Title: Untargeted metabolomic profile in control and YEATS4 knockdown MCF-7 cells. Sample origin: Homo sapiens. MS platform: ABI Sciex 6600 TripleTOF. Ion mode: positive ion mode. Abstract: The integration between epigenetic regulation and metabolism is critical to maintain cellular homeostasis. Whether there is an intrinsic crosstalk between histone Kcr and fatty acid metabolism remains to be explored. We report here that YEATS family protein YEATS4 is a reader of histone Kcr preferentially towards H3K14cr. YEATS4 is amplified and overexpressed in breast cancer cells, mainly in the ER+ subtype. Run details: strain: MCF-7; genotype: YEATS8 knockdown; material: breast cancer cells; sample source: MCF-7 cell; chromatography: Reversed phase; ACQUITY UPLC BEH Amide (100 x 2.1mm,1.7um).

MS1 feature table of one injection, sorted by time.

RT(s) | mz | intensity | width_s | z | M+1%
533 | 233.663 | 6.6e3 | 12 | 2 | 27
534 | 466.320 | 1.7e3 | 11 | - | -
537 | 93.047 | 3.6e3 | 75 | - | -
543 | 83.063 | 5.1e3 | 77 | - | -
545 | 111.077 | 5.0e3 | 80 | - | -
546 | 157.085 | 8.0e3 | 79 | - | -
546 | 145.012 | 1.9e3 | 75 | - | -
549 | 252.173 | 5.7e3 | 9 | 2 | 27
550 | 503.339 | 1.8e3 | 10 | 1 | 28
563 | 301.152 | 1.6e3 | 61 | - | -
567 | 122.084 | 1.5e3 | 74 | - | -
567 | 118.090 | 1.0e4 | 107 | - | -
567 | 178.064 | 2.6e3 | 37 | - | -
568 | 98.978 | 9.4e3 | 87 | - | -
569 | 252.179 | 1.8e3 | 18 | - | -
572 | 208.177 | 6.0e3 | 6 | 1 | 15
573 | 237.204 | 3.5e3 | 6 | - | -
573 | 708.540 | 2.8e3 | 6 | 1 | 49
573 | 663.482 | 2.7e3 | 5 | 1 | 43
573 | 680.508 | 2.0e3 | 6 | 1 | 42
573 | 532.459 | 1.5e3 | 6 | 1 | 40
573 | 169.139 | 4.3e3 | 32 | - | -
573 | 537.417 | 1.8e3 | 6 | 1 | 36
573 | 560.493 | 1.5e3 | 6 | 1 | 39
574 | 647.484 | 1.5e3 | 7 | 1 | 51
575 | 353.949 | 2.5e3 | 47 | - | -
589 | 130.053 | 2.8e3 | 35 | - | -
597 | 339.358 | 3.5e3 | 18 | - | -
600 | 338.355 | 1.5e4 | 18 | - | -
600 | 228.204 | 1.6e3 | 21 | - | -
615 | 239.097 | 1.9e3 | 37 | - | -
634 | 124.090 | 2.1e3 | 7 | - | -
643 | 124.090 | 2.3e3 | 5 | - | -
648 | 124.062 | 1.5e3 | 3 | - | -
649 | 124.090 | 1.7e3 | 2 | - | -
669 | 124.062 | 1.6e3 | 16 | - | -
678 | 124.062 | 1.6e3 | 30 | - | -
701 | 515.433 | 1.5e3 | 106 | - | -
